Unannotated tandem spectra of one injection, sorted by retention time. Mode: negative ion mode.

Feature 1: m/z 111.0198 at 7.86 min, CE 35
59.4645	86
62.9974	80
68.5811	93
91.5192	98
99.3682	92
111.0196	100

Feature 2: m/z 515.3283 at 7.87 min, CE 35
61.9881	100
146.9604	11
174.9556	58
175.9683	14
242.9432	23
310.9303	8

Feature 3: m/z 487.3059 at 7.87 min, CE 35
61.9879	60
66.9960	39
146.9655	100
232.9975	36
249.7419	36
308.1529	34
363.2901	34
369.6865	37
436.1263	35
487.3062	66

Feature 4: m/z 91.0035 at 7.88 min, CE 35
50.0383	77
51.0122	69
51.0377	76
51.8955	60
55.0570	79
56.0547	64
60.9970	73
63.9123	77
65.0219	84
65.9531	66
65.9565	68
76.0186	66
77.8987	82
86.8663	100
87.9627	78

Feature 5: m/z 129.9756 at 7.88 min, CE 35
61.9881	100

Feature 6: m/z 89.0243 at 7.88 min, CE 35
53.9487	17
59.0134	20
64.0068	21
89.0241	100

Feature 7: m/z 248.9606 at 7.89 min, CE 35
50.1487	5
52.0560	4
76.8180	4
112.9853	100
119.4410	4
131.4418	4
158.5629	4
173.5421	14
181.8531	4
224.4212	4

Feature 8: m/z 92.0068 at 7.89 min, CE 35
62.7153	87
69.0465	86
83.3407	100

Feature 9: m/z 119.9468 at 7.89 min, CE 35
53.1024	5
61.9881	100
88.6027	5
89.8824	5
94.7139	5
95.4384	5
101.0538	5

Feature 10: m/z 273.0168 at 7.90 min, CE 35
61.9879	68
74.9156	23
92.9954	35
110.9692	24
128.1672	28
128.9951	40
142.9113	26
142.9913	27
149.0014	36
169.0078	100

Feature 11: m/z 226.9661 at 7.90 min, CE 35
51.9156	12
92.9955	91
102.9882	39
130.9834	100
142.9922	84
158.9781	54
162.9985	51
222.8193	14

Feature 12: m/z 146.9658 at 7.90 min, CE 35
61.9881	100

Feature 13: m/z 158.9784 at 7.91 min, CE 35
56.0727	8
61.9762	8
68.9954	15
86.9933	10
91.9955	8
102.9884	100
116.8622	8
130.9833	62

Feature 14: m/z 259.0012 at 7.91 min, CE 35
54.9885	9
61.9879	33
102.9485	79
134.0010	11
140.1134	11
146.9385	51
149.8193	8
154.9923	100
174.9986	61
195.0049	13
205.7624	11
209.9833	9
219.8497	9

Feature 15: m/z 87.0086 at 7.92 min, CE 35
53.6642	79
53.7987	88
87.0084	100

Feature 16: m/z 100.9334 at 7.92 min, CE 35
52.6723	83
54.0312	100
58.2883	94
65.5916	91
69.0697	83
75.8220	80
85.5307	81
86.5380	98
88.9754	96

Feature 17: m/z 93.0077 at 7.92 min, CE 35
54.7142	100
54.9064	79
60.4995	90
63.3282	82
88.0984	90

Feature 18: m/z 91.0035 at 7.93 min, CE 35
51.6239	98
57.0538	100
57.3062	97
64.8871	99

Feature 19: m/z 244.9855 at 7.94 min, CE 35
61.9879	7
68.9954	7
72.9995	5
81.9472	7
163.8547	5
177.8024	5
178.1806	5
180.9890	100
235.1019	5

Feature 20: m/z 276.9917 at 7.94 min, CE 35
80.0536	4
192.9890	100
208.9361	5
212.9954	6
215.1169	4
215.9589	5

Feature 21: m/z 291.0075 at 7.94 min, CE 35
61.9879	17
78.0260	7
91.0297	6
112.0694	7
116.9955	40
141.8528	7
142.0766	8
166.9923	57
180.9886	8
186.9986	100
207.0052	45
227.0104	10
284.0083	8

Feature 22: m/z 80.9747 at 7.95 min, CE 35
56.2680	97
62.4043	88
63.0446	100
71.2973	94

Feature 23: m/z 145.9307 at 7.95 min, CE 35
56.9450	23
59.0134	30
61.9879	100
64.0941	30

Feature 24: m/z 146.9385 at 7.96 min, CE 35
61.9881	100

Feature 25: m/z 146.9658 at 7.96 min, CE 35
61.9881	100

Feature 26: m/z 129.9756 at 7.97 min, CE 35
61.9881	100

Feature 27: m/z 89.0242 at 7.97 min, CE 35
66.2875	15
66.7851	17
68.6703	16
73.2965	15
75.5853	19
79.4443	15
83.1288	18
89.0240	100

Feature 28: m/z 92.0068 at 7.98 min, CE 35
70.1366	97
73.5732	87
81.0414	100

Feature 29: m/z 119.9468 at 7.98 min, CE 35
61.9881	100
63.9640	4
71.0538	5
100.9895	4
113.9347	5

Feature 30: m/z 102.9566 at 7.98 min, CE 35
50.0138	96
53.3974	77
61.0463	100
63.2368	92
84.4692	80
91.2499	97
94.8195	87

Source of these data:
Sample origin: Vibrio cholerae
MS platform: Thermo Fusion Orbitrap
Run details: material: bacterial cells; strain: N16961 background; method: rp neg; factor: mutanat; sample source: Bacterial origin
Data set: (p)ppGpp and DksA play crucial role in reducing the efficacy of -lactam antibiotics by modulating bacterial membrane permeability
